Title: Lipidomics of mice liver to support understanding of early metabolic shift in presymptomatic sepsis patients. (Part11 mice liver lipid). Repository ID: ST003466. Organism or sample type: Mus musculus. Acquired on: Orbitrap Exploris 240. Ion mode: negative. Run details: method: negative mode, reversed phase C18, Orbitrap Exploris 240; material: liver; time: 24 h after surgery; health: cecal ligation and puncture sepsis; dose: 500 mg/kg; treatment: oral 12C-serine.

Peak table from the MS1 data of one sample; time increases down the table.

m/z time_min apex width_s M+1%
628.808 0.74 6.4e4 7 -
381.986 0.75 2.6e5 3 -
338.984 0.75 2.4e5 3 -
394.946 0.75 2.2e5 3 -
398.039 0.75 2.1e5 5 -
225.008 0.75 2.0e5 3 -
377.947 0.75 1.8e5 5 -
248.900 0.75 1.8e5 8 -
549.090 0.75 1.7e5 3 -
632.817 0.75 1.6e5 18 -
396.944 0.75 1.4e5 3 -
353.013 0.75 1.3e5 3 -
500.919 0.75 1.2e5 3 -
227.492 0.75 1.2e5 6 -
305.917 0.75 1.0e5 42 -
554.869 0.75 9.1e4 22 -
440.828 0.75 9.0e4 5 -
570.846 0.77 2.7e5 20 -
203.074 0.77 2.3e5 4 -
367.918 0.77 2.1e5 5 -
530.042 0.77 2.0e5 3 -
201.071 0.77 1.7e5 5 -
361.929 0.77 1.3e5 5 -
359.022 0.77 1.2e5 4 -
330.953 0.77 1.2e5 5 -
568.015 0.77 9.4e4 4 -
684.826 0.77 8.0e4 7 -
227.497 0.77 7.3e4 6 -
706.757 0.77 7.3e4 5 -
316.887 0.77 7.0e4 8 -
706.820 0.77 7.0e4 8 -
248.849 0.77 6.8e4 7 -
644.786 0.77 6.7e4 7 -
255.770 0.77 6.3e4 12 -
372.901 0.78 2.8e5 26 -
371.958 0.78 2.7e5 5 -
368.006 0.78 1.9e5 5 -
386.931 0.78 1.8e5 5 -
328.956 0.78 1.7e5 4 -
700.804 0.78 1.4e5 6 -
369.080 0.78 1.3e5 5 -
344.999 0.78 5.4e4 5 -
232.764 0.79 1.4e5 17 -
638.833 0.79 1.2e5 23 -
278.908 0.79 8.2e4 19 -
259.934 0.80 5.6e4 13 -
234.761 0.81 8.8e4 12 -
230.766 0.81 6.8e4 10 -
257.768 0.81 5.9e4 7 -
409.929 0.82 1.3e5 3 -
451.017 0.82 8.5e4 3 -
419.958 0.82 6.5e4 5 -
204.957 0.83 6.4e4 5 -
325.996 0.84 1.2e5 3 -
459.040 0.84 1.1e5 7 27
568.268 0.84 9.0e4 3 -
336.025 0.84 5.4e4 3 -
560.820 0.84 5.2e4 13 -
367.065 0.85 4.9e4 3 -
619.289 0.86 1.2e5 3 -
479.030 0.88 1.5e5 3 -
473.054 0.88 1.5e5 3 -
313.078 0.88 1.4e5 5 -
497.035 0.88 1.2e5 4 -
401.052 0.88 1.1e5 3 -
396.001 0.88 1.1e5 3 -
497.954 0.88 1.0e5 3 -
460.950 0.88 9.5e4 3 -
442.024 0.88 7.2e4 3 -
451.967 0.88 6.6e4 3 -
445.977 0.88 6.4e4 3 -
430.861 0.88 5.9e4 13 -
205.840 0.89 1.5e5 11 -
470.978 0.89 1.1e5 3 -
441.937 0.89 9.7e4 5 -
257.819 0.89 8.3e4 14 -
217.866 0.89 6.3e4 13 -
403.048 0.89 6.1e4 3 -
586.315 0.90 1.4e5 3 -
297.047 0.91 8.5e4 7 -
446.934 0.91 6.1e4 3 -
280.941 0.91 6.1e4 15 -
423.927 0.92 2.8e5 3 28
443.985 0.92 2.2e5 3 27
498.262 0.92 1.6e5 3 -
210.012 0.92 9.5e4 3 -
387.037 0.92 8.6e4 3 -
465.014 0.92 8.2e4 3 -
483.019 0.92 7.2e4 3 -
211.009 0.92 7.1e4 3 -
427.922 0.92 5.8e4 3 -
456.962 0.92 5.0e4 3 -
207.837 0.94 1.3e5 12 -
209.834 0.94 5.1e4 13 -
294.885 0.95 1.7e5 24 -
440.941 0.95 6.1e4 3 -
225.025 0.96 1.0e5 3 -
475.035 0.96 7.8e4 3 -
215.868 0.96 7.6e4 15 -
401.052 0.96 6.5e4 3 -
